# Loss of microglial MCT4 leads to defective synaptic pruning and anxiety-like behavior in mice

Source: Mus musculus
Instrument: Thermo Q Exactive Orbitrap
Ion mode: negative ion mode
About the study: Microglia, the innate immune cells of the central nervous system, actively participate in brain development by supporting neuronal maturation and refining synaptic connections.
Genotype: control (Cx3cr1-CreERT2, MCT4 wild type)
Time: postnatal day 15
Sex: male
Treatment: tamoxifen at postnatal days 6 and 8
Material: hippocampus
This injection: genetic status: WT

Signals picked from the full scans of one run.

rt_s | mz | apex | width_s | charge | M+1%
34 | 150.888 | 3.6e4 | 2 | - | -
34 | 343.021 | 3.5e4 | 2 | - | -
34 | 224.924 | 3.0e4 | 2 | - | -
34 | 315.081 | 2.9e4 | 3 | - | -
35 | 219.977 | 1.1e5 | 2 | - | -
35 | 153.867 | 1.1e5 | 1 | - | -
35 | 654.122 | 1.0e5 | 2 | - | -
35 | 433.942 | 8.6e4 | 2 | - | -
35 | 155.864 | 8.2e4 | 1 | - | -
35 | 413.072 | 8.1e4 | 2 | - | -
35 | 290.088 | 7.9e4 | 2 | - | -
35 | 333.049 | 7.9e4 | 2 | - | -
35 | 175.987 | 7.9e4 | 2 | - | -
35 | 289.115 | 7.7e4 | 3 | - | -
35 | 502.030 | 7.7e4 | 2 | - | -
35 | 315.096 | 7.4e4 | 2 | - | -
35 | 530.104 | 7.4e4 | 2 | - | -
35 | 142.015 | 6.7e4 | 3 | - | -
35 | 116.034 | 6.7e4 | 3 | - | -
35 | 112.953 | 6.3e4 | 2 | - | -
35 | 628.082 | 6.3e4 | 1 | - | -
35 | 263.070 | 5.9e4 | 2 | - | -
35 | 288.996 | 5.2e4 | 2 | - | -
35 | 152.533 | 5.0e4 | 2 | - | -
35 | 321.087 | 4.6e4 | 2 | - | -
35 | 138.889 | 4.4e4 | 2 | - | -
35 | 185.011 | 4.4e4 | 2 | - | -
35 | 400.041 | 4.4e4 | 1 | - | -
35 | 206.001 | 3.9e4 | 2 | - | -
35 | 245.970 | 3.4e4 | 3 | - | -
35 | 421.054 | 1.1e5 | 2 | - | -
35 | 334.082 | 4.6e4 | 1 | - | -
35 | 456.115 | 3.0e4 | 1 | - | -
35 | 122.984 | 1.0e5 | 3 | - | -
35 | 182.058 | 1.0e5 | 4 | - | -
35 | 489.142 | 7.5e4 | 2 | - | -
35 | 542.009 | 5.8e4 | 1 | - | -
35 | 529.121 | 5.6e4 | 1 | - | -
35 | 470.130 | 5.4e4 | 1 | - | -
35 | 189.039 | 5.3e4 | 2 | - | -
35 | 99.007 | 5.1e4 | 3 | - | -
35 | 217.082 | 4.4e4 | 3 | - | -
35 | 630.161 | 3.9e4 | 1 | - | -
35 | 122.974 | 3.0e4 | 1 | - | -
35 | 359.054 | 2.8e4 | 1 | - | -
35 | 155.008 | 2.4e4 | 2 | - | -
35 | 437.074 | 2.3e4 | 2 | - | -
35 | 217.015 | 2.3e4 | 2 | - | -
36 | 493.108 | 8.7e4 | 1 | - | -
36 | 281.068 | 7.6e4 | 2 | - | -
36 | 328.058 | 7.3e4 | 3 | - | -
36 | 426.035 | 4.4e4 | 3 | - | -
36 | 479.093 | 4.4e4 | 1 | - | -
36 | 249.042 | 4.2e4 | 2 | - | -
36 | 239.937 | 3.7e4 | 3 | - | -
36 | 141.007 | 2.9e4 | 2 | - | -
36 | 189.988 | 2.4e4 | 2 | - | -
36 | 406.001 | 2.2e4 | 1 | - | -
36 | 171.026 | 1.5e4 | 2 | - | -
36 | 110.974 | 1.4e4 | 1 | - | -
36 | 197.969 | 4.9e4 | 3 | - | -
36 | 219.969 | 3.8e4 | 4 | - | -
36 | 156.924 | 2.9e4 | 4 | - | -
36 | 101.034 | 2.4e4 | 4 | - | -
36 | 157.086 | 2.3e4 | 3 | - | -
36 | 133.990 | 2.0e4 | 3 | - | -
36 | 469.077 | 1.2e4 | 1 | - | -
36 | 199.967 | 1.7e4 | 1 | - | -
36 | 143.045 | 1.4e4 | 1 | - | -
37 | 154.927 | 7.4e4 | 4 | - | -
37 | 223.926 | 3.2e4 | 3 | - | -
37 | 145.049 | 3.1e4 | 3 | - | -
37 | 98.034 | 1.7e4 | 2 | - | -
37 | 168.027 | 1.1e5 | 2 | - | -
37 | 137.034 | 9.3e4 | 2 | - | -
37 | 127.000 | 8.2e4 | 2 | - | -
37 | 247.970 | 7.9e4 | 2 | - | -
37 | 259.970 | 7.6e4 | 4 | - | -
37 | 347.103 | 7.4e4 | 2 | - | -
37 | 234.975 | 6.6e4 | 3 | - | -
37 | 194.937 | 4.4e4 | 2 | - | -
37 | 244.059 | 3.9e4 | 3 | - | -
37 | 154.011 | 3.6e4 | 2 | - | -
37 | 198.917 | 3.3e4 | 1 | - | -
37 | 118.950 | 3.1e4 | 2 | - | -
37 | 249.966 | 3.1e4 | 2 | - | -
37 | 112.984 | 3.0e4 | 4 | - | -
37 | 229.998 | 2.8e4 | 1 | - | -
37 | 254.958 | 2.8e4 | 2 | - | -
37 | 369.021 | 2.8e4 | 2 | - | -
37 | 84.989 | 2.7e4 | 2 | - | -
37 | 244.013 | 2.5e4 | 2 | - | -
37 | 178.017 | 2.4e4 | 2 | - | -
37 | 177.967 | 2.3e4 | 2 | - | -
37 | 236.971 | 2.3e4 | 3 | - | -
37 | 161.893 | 1.9e4 | 2 | - | -
37 | 99.924 | 1.6e4 | 1 | - | -
37 | 207.105 | 1.5e4 | 3 | - | -
37 | 247.013 | 1.4e4 | 2 | - | -
37 | 192.957 | 1.1e4 | 2 | - | -
38 | 115.039 | 9.5e4 | 2 | - | -
38 | 235.973 | 8.4e4 | 2 | - | -
38 | 160.976 | 8.0e4 | 2 | - | -
38 | 132.981 | 7.6e4 | 1 | - | -
38 | 164.956 | 2.8e4 | 2 | - | -
38 | 201.025 | 2.7e4 | 3 | - | -
38 | 95.979 | 2.5e4 | 2 | - | -
38 | 76.968 | 2.4e4 | 2 | - | -
38 | 536.066 | 2.3e4 | 2 | - | -
38 | 139.050 | 1.5e4 | 2 | - | -
38 | 100.998 | 1.0e5 | 4 | - | -
38 | 266.088 | 8.7e4 | 1 | - | -
38 | 221.030 | 8.7e4 | 2 | - | -
38 | 171.102 | 1.8e4 | 2 | - | -
38 | 308.044 | 1.6e4 | 1 | - | -
38 | 217.029 | 7.8e4 | 2 | - | -
38 | 432.086 | 7.6e4 | 1 | - | -
38 | 141.018 | 6.6e4 | 2 | - | -
38 | 155.045 | 5.2e4 | 2 | - | -
38 | 112.986 | 5.0e4 | 2 | - | -
38 | 96.008 | 2.5e4 | 5 | - | -
39 | 243.038 | 8.3e4 | 2 | - | -
39 | 292.058 | 7.8e4 | 2 | - | -
39 | 121.990 | 7.6e4 | 2 | - | -
39 | 254.088 | 7.3e4 | 1 | - | -
39 | 640.070 | 6.4e4 | 1 | - | -
39 | 250.020 | 6.4e4 | 2 | - | -
39 | 81.951 | 6.4e4 | 2 | - | -
39 | 272.999 | 6.0e4 | 2 | - | -
39 | 280.103 | 5.9e4 | 1 | - | -
39 | 515.055 | 5.8e4 | 1 | - | -
39 | 291.131 | 4.7e4 | 2 | - | -
39 | 84.044 | 2.9e4 | 2 | - | -
39 | 84.027 | 2.6e4 | 6 | - | -
39 | 269.088 | 2.2e4 | 4 | - | -
39 | 93.969 | 2.0e4 | 2 | - | -
39 | 223.932 | 1.1e5 | 2 | - | -
39 | 268.103 | 1.1e5 | 1 | - | -
39 | 108.011 | 1.0e5 | 2 | - | -
39 | 381.109 | 4.7e4 | 2 | - | -
39 | 150.022 | 3.7e4 | 2 | - | -
39 | 159.028 | 2.8e4 | 3 | - | -
39 | 205.921 | 2.7e4 | 3 | - | -
39 | 466.123 | 1.1e5 | 2 | - | -
39 | 146.081 | 9.5e4 | 2 | - | -
39 | 299.102 | 7.8e4 | 1 | - | -
39 | 306.086 | 5.1e4 | 1 | - | -
39 | 316.116 | 4.0e4 | 2 | - | -
39 | 254.033 | 2.6e4 | 4 | - | -
39 | 119.975 | 2.0e4 | 8 | - | -
40 | 767.244 | 1.0e5 | 1 | - | -
40 | 113.023 | 6.8e4 | 2 | - | -
40 | 143.034 | 4.3e4 | 1 | - | -
40 | 120.011 | 3.4e4 | 2 | - | -
40 | 469.100 | 2.7e4 | 1 | - | -
40 | 101.070 | 2.6e4 | 3 | - | -
40 | 904.368 | 1.1e5 | 1 | - | -
40 | 189.087 | 1.0e5 | 1 | - | -
40 | 910.423 | 9.2e4 | 1 | - | -
40 | 119.034 | 8.3e4 | 3 | - | -
40 | 165.033 | 6.4e4 | 2 | - | -
40 | 298.113 | 6.2e4 | 3 | - | -
40 | 201.112 | 5.9e4 | 2 | - | -
40 | 97.026 | 5.0e4 | 1 | - | -
40 | 518.218 | 3.8e4 | 1 | - | -
40 | 385.146 | 2.2e4 | 1 | - | -
40 | 484.122 | 1.1e5 | 2 | - | -
40 | 785.409 | 1.0e5 | 1 | - | -
40 | 149.044 | 8.6e4 | 2 | - | -
40 | 669.339 | 6.8e4 | 1 | - | -
40 | 137.034 | 6.6e4 | 3 | - | -
40 | 359.108 | 6.1e4 | 2 | - | -
40 | 621.247 | 5.7e4 | 1 | - | -
40 | 171.076 | 4.8e4 | 1 | - | -
40 | 122.035 | 4.6e4 | 8 | - | -
40 | 430.147 | 4.0e4 | 1 | - | -
40 | 746.260 | 3.8e4 | 1 | - | -
40 | 370.146 | 3.2e4 | 2 | - | -
40 | 472.177 | 2.9e4 | 1 | - | -
40 | 527.165 | 2.8e4 | 1 | - | -
40 | 341.108 | 2.6e4 | 1 | - | -
40 | 164.894 | 2.2e4 | 6 | - | -
40 | 169.061 | 1.7e4 | 3 | - | -
40 | 217.107 | 1.7e4 | 2 | - | -
40 | 241.059 | 1.4e4 | 5 | - | -
41 | 165.039 | 8.4e4 | 4 | - | -
41 | 174.022 | 6.7e4 | 2 | - | -
41 | 209.066 | 6.6e4 | 3 | - | -
41 | 212.064 | 5.6e4 | 2 | - | -
41 | 131.034 | 5.3e4 | 3 | - | -
41 | 69.008 | 5.2e4 | 40 | - | -
41 | 198.049 | 4.6e4 | 2 | - | -
41 | 424.093 | 4.2e4 | 2 | - | -
41 | 166.038 | 3.9e4 | 1 | - | -
41 | 228.030 | 3.6e4 | 3 | - | -
41 | 288.051 | 3.3e4 | 2 | - | -
41 | 313.128 | 2.8e4 | 3 | - | -
41 | 418.038 | 2.8e4 | 2 | - | -
41 | 274.035 | 2.1e4 | 3 | - | -
41 | 222.097 | 6.0e4 | 1 | - | -
41 | 91.029 | 5.8e4 | 6 | - | -
41 | 348.060 | 2.8e4 | 3 | - | -
41 | 206.011 | 2.6e4 | 2 | - | -
41 | 161.893 | 2.3e4 | 5 | - | -
41 | 160.060 | 2.2e4 | 3 | - | -
41 | 158.892 | 1.9e4 | 5 | - | -
42 | 523.156 | 1.1e5 | 1 | - | -
42 | 268.070 | 1.1e5 | 1 | - | -
42 | 319.078 | 9.4e4 | 1 | - | -
42 | 131.070 | 8.9e4 | 1 | - | -
42 | 175.024 | 8.0e4 | 2 | - | -
42 | 92.024 | 7.9e4 | 8 | - | -
42 | 101.059 | 7.1e4 | 5 | - | -
42 | 192.022 | 6.5e4 | 3 | 1 | 18
42 | 223.045 | 5.7e4 | 1 | - | -
42 | 420.124 | 5.6e4 | 1 | - | -
42 | 298.023 | 5.4e4 | 2 | - | -
42 | 334.045 | 5.2e4 | 2 | - | -
42 | 187.108 | 4.9e4 | 2 | - | -
42 | 210.982 | 4.9e4 | 2 | - | -
42 | 414.069 | 4.9e4 | 1 | - | -
42 | 163.024 | 4.7e4 | 2 | - | -
42 | 311.136 | 4.7e4 | 1 | - | -
42 | 68.997 | 4.7e4 | 1 | - | -
42 | 272.934 | 4.6e4 | 2 | - | -
42 | 309.047 | 4.6e4 | 1 | - | -
42 | 157.086 | 4.4e4 | 3 | - | -
42 | 130.943 | 4.2e4 | 4 | - | -
42 | 401.057 | 4.1e4 | 1 | - | -
42 | 110.034 | 3.9e4 | 5 | - | -
42 | 150.038 | 3.9e4 | 1 | - | -
42 | 200.056 | 3.5e4 | 1 | - | -
42 | 302.099 | 3.4e4 | 1 | - | -
42 | 163.039 | 3.4e4 | 1 | - | -
42 | 383.113 | 3.4e4 | 1 | - | -
42 | 128.070 | 3.3e4 | 1 | - | -
42 | 142.013 | 3.2e4 | 1 | - | -
42 | 153.029 | 3.1e4 | 2 | - | -
42 | 245.077 | 2.9e4 | 1 | - | -
42 | 67.017 | 2.9e4 | 1 | - | -
42 | 119.049 | 2.5e4 | 1 | - | -
42 | 308.955 | 2.5e4 | 3 | - | -
42 | 165.018 | 2.0e4 | 2 | - | -
42 | 110.023 | 1.9e4 | 3 | - | -
42 | 310.077 | 1.8e4 | 1 | - | -
42 | 253.092 | 1.5e4 | 2 | - | -
42 | 245.007 | 1.3e4 | 2 | - | -
42 | 96.971 | 1.2e4 | 3 | - | -
42 | 208.985 | 1.0e5 | 2 | - | -
42 | 161.099 | 9.5e4 | 6 | - | -
42 | 341.038 | 8.0e4 | 1 | - | -
42 | 254.015 | 7.9e4 | 4 | - | -
42 | 332.038 | 7.0e4 | 1 | - | -
42 | 314.028 | 6.9e4 | 2 | - | -
42 | 288.083 | 6.8e4 | 1 | - | -
42 | 279.039 | 6.2e4 | 1 | - | -
42 | 496.119 | 5.3e4 | 1 | - | -
42 | 303.050 | 4.5e4 | 1 | - | -
42 | 326.060 | 4.4e4 | 3 | - | -
42 | 413.141 | 4.2e4 | 1 | - | -
42 | 408.092 | 4.2e4 | 1 | - | -
42 | 171.101 | 4.0e4 | 2 | - | -
42 | 265.056 | 2.6e4 | 2 | - | -
42 | 320.005 | 2.6e4 | 2 | - | -
42 | 244.059 | 2.2e4 | 3 | - | -
42 | 168.989 | 2.1e4 | 4 | - | -
42 | 349.076 | 1.6e4 | 2 | - | -
42 | 154.974 | 1.5e4 | 4 | - | -
42 | 241.011 | 9.4e4 | 2 | - | -
42 | 134.046 | 9.1e4 | 3 | - | -
42 | 289.055 | 2.8e4 | 4 | - | -
42 | 323.028 | 1.9e4 | 4 | - | -
42 | 299.098 | 1.7e4 | 3 | - | -
42 | 156.000 | 1.2e4 | 4 | - | -
43 | 136.890 | 7.2e4 | 3 | - | -
43 | 243.966 | 4.5e4 | 5 | - | -
43 | 176.935 | 2.9e4 | 4 | - | -
43 | 237.988 | 2.9e4 | 4 | - | -
43 | 196.894 | 2.8e4 | 3 | - | -
43 | 156.894 | 2.8e4 | 6 | - | -
43 | 265.020 | 1.3e4 | 3 | - | -
43 | 137.890 | 1.3e4 | 2 | - | -
43 | 182.058 | 1.3e4 | 2 | - | -
43 | 293.063 | 1.3e4 | 3 | - | -
43 | 248.978 | 7.1e3 | 2 | - | -
43 | 194.945 | 5.3e4 | 3 | - | -
43 | 186.019 | 4.3e4 | 3 | - | -
43 | 197.974 | 1.5e4 | 2 | - | -
43 | 228.966 | 9.6e3 | 3 | - | -
43 | 159.014 | 9.3e3 | 3 | - | -
43 | 113.059 | 7.1e3 | 2 | - | -
43 | 363.034 | 7.1e3 | 2 | - | -
44 | 174.946 | 3.7e4 | 4 | - | -
44 | 152.926 | 3.6e4 | 2 | - | -
44 | 168.948 | 2.4e4 | 2 | - | -
44 | 194.937 | 2.2e4 | 3 | - | -
44 | 187.009 | 1.4e4 | 5 | - | -
44 | 202.002 | 1.1e4 | 2 | - | -
44 | 188.971 | 7.9e4 | 3 | - | -
44 | 104.985 | 6.1e4 | 3 | - | -
44 | 108.995 | 5.8e4 | 3 | - | -
44 | 118.965 | 5.7e4 | 3 | - | -
44 | 95.979 | 4.3e4 | 4 | - | -
44 | 146.960 | 4.1e4 | 3 | - | -
44 | 76.968 | 4.1e4 | 4 | - | -
44 | 194.905 | 4.1e4 | 3 | - | -
44 | 146.996 | 3.7e4 | 3 | - | -
44 | 172.957 | 3.3e4 | 5 | - | -
44 | 115.919 | 3.1e4 | 4 | - | -
44 | 189.007 | 3.0e4 | 3 | - | -
44 | 221.957 | 2.1e4 | 5 | - | -
44 | 201.025 | 2.0e4 | 6 | - | -
44 | 150.937 | 1.9e4 | 2 | - | -
44 | 270.003 | 1.8e4 | 3 | - | -
44 | 193.962 | 1.5e4 | 3 | - | -
44 | 192.964 | 1.3e4 | 2 | - | -
44 | 220.959 | 1.2e4 | 3 | - | -
44 | 210.959 | 1.2e4 | 2 | - | -
44 | 255.233 | 8.4e3 | 3 | - | -
45 | 152.043 | 1.1e5 | 4 | - | -
45 | 157.012 | 1.1e5 | 4 | - | -
45 | 290.945 | 1.0e5 | 4 | - | -
45 | 168.027 | 9.5e4 | 3 | - | -
45 | 167.043 | 7.1e4 | 4 | - | -
45 | 118.950 | 5.5e4 | 2 | - | -
45 | 176.043 | 3.9e4 | 4 | - | -
45 | 163.999 | 3.9e4 | 4 | - | -
45 | 136.961 | 3.4e4 | 2 | - | -
45 | 156.942 | 3.3e4 | 2 | - | -
45 | 154.011 | 3.1e4 | 2 | - | -
45 | 369.021 | 2.8e4 | 2 | - | -
45 | 177.967 | 2.0e4 | 4 | - | -
45 | 255.012 | 2.0e4 | 5 | - | -
45 | 240.997 | 1.6e4 | 6 | - | -
45 | 207.989 | 1.5e4 | 2 | - | -
45 | 151.000 | 1.4e4 | 2 | - | -
45 | 259.970 | 1.3e4 | 2 | - | -
45 | 154.946 | 1.3e4 | 3 | - | -
45 | 266.004 | 1.0e4 | 3 | - | -
45 | 178.014 | 1.0e4 | 2 | - | -
45 | 199.169 | 8.2e3 | 2 | - | -
45 | 204.970 | 1.0e5 | 1 | - | -
45 | 178.933 | 9.7e4 | 2 | - | -
45 | 162.967 | 7.8e4 | 2 | - | -
45 | 134.972 | 6.4e4 | 2 | - | -
45 | 164.956 | 5.4e4 | 2 | - | -
45 | 200.954 | 3.6e4 | 2 | - | -
45 | 198.049 | 3.2e4 | 2 | - | -
45 | 222.014 | 1.9e4 | 3 | - | -
45 | 207.998 | 1.9e4 | 2 | - | -
46 | 218.949 | 1.1e5 | 2 | - | -
46 | 176.983 | 1.0e5 | 2 | - | -
46 | 246.981 | 8.4e4 | 2 | - | -
46 | 220.944 | 7.2e4 | 2 | - | -
46 | 152.977 | 7.0e4 | 2 | - | -
46 | 178.972 | 6.1e4 | 3 | - | -
46 | 250.897 | 5.2e4 | 2 | - | -
46 | 116.958 | 4.5e4 | 2 | - | -
46 | 288.932 | 4.3e4 | 3 | - | -
46 | 160.948 | 3.8e4 | 2 | - | -
46 | 234.981 | 3.5e4 | 2 | - | -
46 | 180.951 | 3.4e4 | 3 | - | -
46 | 191.994 | 2.4e4 | 2 | - | -
46 | 212.064 | 2.2e4 | 5 | - | -
46 | 198.074 | 2.0e4 | 2 | - | -
46 | 213.049 | 1.5e4 | 4 | - | -
46 | 128.979 | 1.1e5 | 2 | - | -
46 | 264.971 | 9.0e4 | 5 | - | -
46 | 264.913 | 8.2e4 | 2 | - | -
46 | 182.967 | 8.1e4 | 3 | - | -
46 | 346.974 | 8.0e4 | 2 | - | -
46 | 263.012 | 7.8e4 | 3 | - | -
46 | 213.085 | 6.7e4 | 3 | - | -
46 | 248.996 | 6.1e4 | 2 | - | -
46 | 330.942 | 6.1e4 | 2 | - | -
46 | 346.916 | 5.9e4 | 2 | - | -
46 | 344.958 | 5.1e4 | 3 | - | -
46 | 348.932 | 4.7e4 | 2 | - | -
46 | 332.901 | 4.3e4 | 2 | - | -
46 | 250.955 | 4.3e4 | 2 | - | -
46 | 332.958 | 3.7e4 | 2 | - | -
46 | 168.951 | 3.6e4 | 2 | - | -
46 | 430.935 | 3.1e4 | 2 | - | -
46 | 412.945 | 3.0e4 | 2 | - | -
46 | 345.015 | 2.8e4 | 2 | - | -
46 | 428.977 | 2.6e4 | 2 | - | -
46 | 331.000 | 2.6e4 | 2 | - | -
46 | 426.961 | 2.4e4 | 2 | - | -
46 | 299.006 | 2.3e4 | 7 | - | -
46 | 430.877 | 2.1e4 | 2 | - | -
46 | 116.971 | 2.1e4 | 3 | - | -
46 | 358.995 | 2.0e4 | 3 | - | -
46 | 262.976 | 1.9e4 | 3 | - | -
46 | 328.984 | 1.8e4 | 2 | - | -
46 | 284.916 | 1.4e4 | 2 | - | -
46 | 150.066 | 8.0e3 | 4 | - | -
47 | 278.986 | 1.1e5 | 4 | - | -
47 | 194.988 | 7.9e4 | 5 | - | -
47 | 360.989 | 7.7e4 | 3 | - | -
47 | 276.991 | 7.5e4 | 4 | - | -
